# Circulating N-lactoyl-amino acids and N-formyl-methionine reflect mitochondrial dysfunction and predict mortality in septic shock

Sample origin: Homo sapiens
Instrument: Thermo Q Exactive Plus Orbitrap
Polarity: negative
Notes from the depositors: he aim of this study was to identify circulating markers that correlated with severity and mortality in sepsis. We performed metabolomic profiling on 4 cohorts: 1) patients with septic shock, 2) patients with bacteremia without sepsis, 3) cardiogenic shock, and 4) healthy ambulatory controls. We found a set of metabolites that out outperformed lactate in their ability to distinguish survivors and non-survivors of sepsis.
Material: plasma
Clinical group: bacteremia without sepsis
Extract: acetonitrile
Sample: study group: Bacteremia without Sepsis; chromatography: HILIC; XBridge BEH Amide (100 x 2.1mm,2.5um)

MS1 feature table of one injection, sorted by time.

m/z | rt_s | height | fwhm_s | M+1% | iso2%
173.957 | 786 | 4.9e5 | 7 | - | -
101.061 | 802 | 5.7e5 | 25 | - | -
274.891 | 803 | 3.0e4 | 82 | - | -
166.984 | 809 | 5.9e5 | 25 | - | -
173.957 | 811 | 5.7e5 | 25 | - | -
91.030 | 813 | 1.2e5 | 15 | - | -
172.950 | 817 | 4.4e4 | 38 | - | -
96.970 | 819 | 5.8e5 | 32 | - | -
255.881 | 819 | 5.0e4 | 170 | - | -
173.957 | 823 | 5.8e5 | 12 | - | -
91.030 | 825 | 1.2e5 | 8 | - | -
351.869 | 827 | 3.2e4 | 142 | - | -
173.957 | 832 | 6.4e5 | 15 | - | -
166.984 | 836 | 7.0e5 | 26 | - | -
119.035 | 838 | 5.6e5 | 52 | - | -
92.975 | 838 | 3.5e4 | 467 | - | -
293.945 | 842 | 4.2e4 | 127 | - | -
292.946 | 844 | 2.6e5 | 167 | - | -
273.891 | 844 | 1.4e5 | 170 | - | -
293.176 | 847 | 3.9e5 | 9 | 20 | -
467.141 | 847 | 5.9e4 | 9 | 30 | -
287.912 | 848 | 4.3e4 | 110 | - | -
366.886 | 848 | 2.6e4 | 105 | - | -
91.030 | 850 | 2.8e5 | 11 | - | -
185.155 | 850 | 2.8e4 | 7 | - | -
173.957 | 852 | 7.0e5 | 14 | - | -
234.976 | 852 | 3.2e5 | 90 | 7 | 28
265.148 | 852 | 1.7e5 | 4 | - | -
238.870 | 852 | 1.5e5 | 10 | - | -
297.153 | 852 | 6.6e4 | 5 | - | -
132.868 | 852 | 6.1e4 | 7 | - | -
246.958 | 852 | 4.9e4 | 123 | - | -
217.003 | 852 | 4.4e4 | 10 | - | -
231.978 | 852 | 4.1e4 | 8 | - | -
213.186 | 852 | 3.3e4 | 5 | - | -
156.895 | 852 | 3.2e4 | 12 | - | -
159.894 | 852 | 3.1e4 | 13 | - | -
269.212 | 852 | 2.9e4 | 9 | - | -
314.981 | 852 | 2.7e4 | 27 | - | -
316.847 | 852 | 2.6e4 | 12 | - | -
325.184 | 854 | 2.2e5 | 7 | - | -
240.871 | 854 | 2.2e5 | 10 | - | -
311.169 | 854 | 1.8e5 | 5 | - | -
234.872 | 854 | 1.4e5 | 10 | - | -
237.871 | 854 | 1.3e5 | 12 | - | -
227.202 | 854 | 1.3e5 | 5 | - | -
241.217 | 854 | 9.0e4 | 5 | - | -
239.872 | 854 | 8.8e4 | 10 | - | -
236.870 | 854 | 7.7e4 | 10 | - | -
242.873 | 854 | 7.7e4 | 12 | - | -
344.006 | 854 | 6.8e4 | 178 | - | -
268.942 | 854 | 6.3e4 | 8 | - | -
172.951 | 854 | 5.3e4 | 66 | - | -
162.893 | 854 | 4.9e4 | 12 | - | -
299.259 | 854 | 4.1e4 | 7 | - | -
318.848 | 854 | 4.0e4 | 9 | - | -
316.980 | 854 | 3.6e4 | 159 | - | -
297.244 | 854 | 3.6e4 | 7 | - | -
160.893 | 854 | 3.5e4 | 10 | - | -
134.865 | 854 | 3.3e4 | 7 | - | -
315.849 | 854 | 2.6e4 | 12 | - | -
106.041 | 855 | 1.5e5 | 29 | - | -
120.057 | 855 | 1.2e5 | 13 | - | -
281.249 | 855 | 9.6e4 | 5 | - | -
339.200 | 855 | 9.2e4 | 5 | - | -
144.057 | 855 | 7.1e4 | 13 | - | -
269.249 | 855 | 5.9e4 | 5 | - | -
222.968 | 855 | 5.0e4 | 100 | - | -
167.987 | 855 | 2.9e4 | 57 | - | -
147.947 | 855 | 2.6e4 | 55 | - | -
91.030 | 856 | 4.5e5 | 12 | - | -
352.213 | 856 | 1.3e5 | 7 | 25 | -
220.971 | 856 | 1.2e5 | 109 | - | -
130.041 | 856 | 1.1e5 | 10 | - | -
116.025 | 856 | 7.3e4 | 9 | - | -
132.057 | 856 | 6.7e4 | 16 | - | -
235.122 | 856 | 5.0e4 | 7 | - | -
221.155 | 856 | 4.3e4 | 7 | - | -
117.046 | 856 | 4.3e4 | 13 | - | -
181.052 | 856 | 3.4e4 | 8 | - | -
190.073 | 856 | 2.5e4 | 52 | - | -
173.957 | 857 | 7.3e5 | 5 | - | -
304.928 | 857 | 1.6e5 | 81 | - | -
142.041 | 857 | 8.6e4 | 10 | - | -
292.192 | 857 | 5.1e4 | 5 | - | -
229.002 | 857 | 4.8e4 | 88 | - | -
156.057 | 857 | 4.5e4 | 10 | - | -
305.927 | 857 | 3.8e4 | 61 | - | -
134.047 | 859 | 7.6e4 | 31 | - | -
244.961 | 860 | 1.3e5 | 141 | - | -
233.978 | 860 | 9.9e4 | 158 | - | -
227.005 | 861 | 6.6e5 | 127 | - | -
167.983 | 861 | 1.2e5 | 70 | - | -
285.990 | 861 | 9.1e4 | 53 | - | -
228.004 | 861 | 6.1e4 | 61 | 22 | -
391.289 | 863 | 7.4e4 | 9 | 26 | -
172.951 | 863 | 5.9e4 | 31 | - | -
214.969 | 863 | 4.1e4 | 117 | - | -
136.936 | 863 | 3.9e4 | 81 | - | -
351.012 | 863 | 3.4e4 | 39 | - | -
294.943 | 863 | 3.0e4 | 123 | - | -
233.924 | 867 | 1.4e5 | 147 | - | -
168.981 | 867 | 8.0e4 | 81 | - | -
164.012 | 867 | 3.4e4 | 43 | - | -
105.047 | 867 | 3.1e4 | 53 | - | -
181.010 | 869 | 4.3e5 | 51 | - | -
246.981 | 869 | 1.8e5 | 47 | - | -
262.955 | 869 | 7.6e4 | 49 | - | -
286.974 | 869 | 5.0e4 | 27 | - | -
302.948 | 869 | 2.8e4 | 40 | - | -
329.030 | 870 | 6.3e4 | 42 | - | -
172.966 | 870 | 6.1e4 | 122 | - | -
196.984 | 870 | 4.9e4 | 49 | - | -
328.984 | 870 | 4.6e4 | 35 | - | -
172.964 | 870 | 4.5e4 | 62 | - | -
189.089 | 870 | 3.6e4 | 18 | - | -
268.998 | 870 | 3.3e4 | 48 | - | -
74.025 | 872 | 6.1e4 | 29 | - | -
234.922 | 873 | 9.3e4 | 138 | - | -
336.964 | 874 | 7.5e4 | 43 | - | -
156.944 | 874 | 7.4e4 | 74 | - | -
358.946 | 874 | 3.5e4 | 43 | - | -
184.994 | 877 | 5.0e4 | 64 | - | -
330.990 | 877 | 3.8e4 | 45 | - | -
352.937 | 878 | 2.5e4 | 49 | - | -
174.962 | 881 | 1.3e5 | 147 | - | -
248.987 | 881 | 1.0e5 | 55 | - | -
291.084 | 882 | 4.9e4 | 10 | - | -
374.328 | 883 | 8.9e4 | 10 | 30 | -
350.861 | 883 | 5.2e4 | 52 | - | -
178.984 | 883 | 3.8e4 | 53 | - | -
255.960 | 883 | 3.5e4 | 55 | - | -
376.307 | 883 | 3.2e4 | 9 | - | -
190.036 | 883 | 3.0e4 | 26 | - | -
374.895 | 883 | 2.8e4 | 57 | - | -
306.925 | 883 | 2.6e4 | 69 | - | -
313.053 | 886 | 9.4e4 | 35 | - | -
293.891 | 886 | 6.6e4 | 69 | - | -
312.899 | 886 | 6.5e4 | 86 | - | -
252.979 | 886 | 5.6e4 | 68 | - | -
396.865 | 886 | 5.4e4 | 23 | 25 | -
175.954 | 886 | 3.0e4 | 117 | - | -
173.957 | 887 | 8.1e5 | 45 | - | -
174.955 | 887 | 5.6e5 | 135 | - | -
310.902 | 887 | 4.7e5 | 92 | - | -
292.892 | 887 | 3.0e5 | 85 | - | -
286.912 | 887 | 2.8e5 | 122 | - | -
256.961 | 887 | 1.6e5 | 51 | - | -
250.982 | 887 | 1.3e5 | 89 | - | -
335.902 | 887 | 1.2e5 | 39 | - | -
198.991 | 887 | 8.3e4 | 57 | - | -
257.016 | 887 | 7.9e4 | 57 | - | -
334.939 | 887 | 7.6e4 | 38 | 25 | -
276.943 | 887 | 5.7e4 | 48 | - | -
364.889 | 887 | 5.2e4 | 119 | - | -
474.842 | 887 | 4.6e4 | 17 | - | -
294.888 | 887 | 4.2e4 | 82 | - | -
254.961 | 889 | 3.1e5 | 52 | - | -
209.934 | 889 | 1.2e5 | 70 | - | -
197.994 | 889 | 1.1e5 | 53 | 15 | -
370.869 | 889 | 8.0e4 | 114 | 28 | -
348.935 | 889 | 7.9e4 | 25 | - | -
338.895 | 889 | 6.2e4 | 43 | - | -
414.876 | 889 | 5.3e4 | 18 | 28 | -
274.881 | 889 | 4.6e4 | 53 | - | -
270.935 | 889 | 4.6e4 | 56 | - | -
381.977 | 889 | 3.8e4 | 55 | - | -
167.021 | 889 | 3.7e4 | 52 | - | -
338.964 | 889 | 2.9e4 | 48 | - | -
238.870 | 890 | 1.2e5 | 14 | - | -
311.902 | 890 | 9.6e4 | 86 | - | -
236.870 | 890 | 7.3e4 | 13 | - | -
211.931 | 890 | 4.7e4 | 31 | - | -
318.848 | 890 | 4.2e4 | 12 | - | -
145.062 | 890 | 3.7e4 | 35 | - | -
315.849 | 890 | 3.2e4 | 12 | - | -
316.847 | 890 | 3.2e4 | 10 | - | -
212.929 | 890 | 3.0e4 | 64 | - | -
240.871 | 891 | 1.8e5 | 13 | - | -
237.871 | 891 | 1.2e5 | 14 | - | -
155.947 | 891 | 1.1e5 | 95 | - | -
162.893 | 891 | 4.1e4 | 14 | - | -
210.932 | 893 | 4.5e5 | 106 | - | -
278.997 | 893 | 4.1e4 | 53 | - | -
257.960 | 893 | 2.9e4 | 40 | - | -
159.894 | 893 | 2.7e4 | 18 | - | -
288.909 | 894 | 1.1e5 | 114 | - | -
314.929 | 894 | 6.4e4 | 56 | - | -
360.935 | 894 | 5.1e4 | 43 | - | -
172.952 | 894 | 5.0e4 | 18 | - | -
417.906 | 894 | 4.2e4 | 39 | - | -
500.905 | 894 | 2.6e4 | 53 | - | -
418.902 | 895 | 1.3e5 | 43 | 29 | -
234.976 | 898 | 2.8e5 | 16 | 6 | 29
288.899 | 898 | 6.6e4 | 14 | - | -
192.965 | 898 | 4.5e4 | 16 | - | -
312.936 | 898 | 2.8e4 | 14 | - | -
122.025 | 899 | 8.1e4 | 55 | - | -
217.961 | 899 | 3.9e4 | 13 | - | -
290.895 | 899 | 3.3e4 | 20 | - | -
270.943 | 903 | 6.8e4 | 22 | - | -
210.922 | 903 | 6.0e4 | 20 | - | -
176.934 | 903 | 3.1e4 | 16 | - | -
231.979 | 903 | 2.8e4 | 10 | - | -
132.944 | 903 | 2.7e4 | 18 | - | -
90.934 | 904 | 3.9e4 | 22 | - | -
168.911 | 904 | 3.9e4 | 22 | - | -
256.920 | 911 | 1.1e5 | 20 | - | -
334.897 | 911 | 4.6e4 | 14 | - | -
91.030 | 917 | 3.9e5 | 56 | - | -
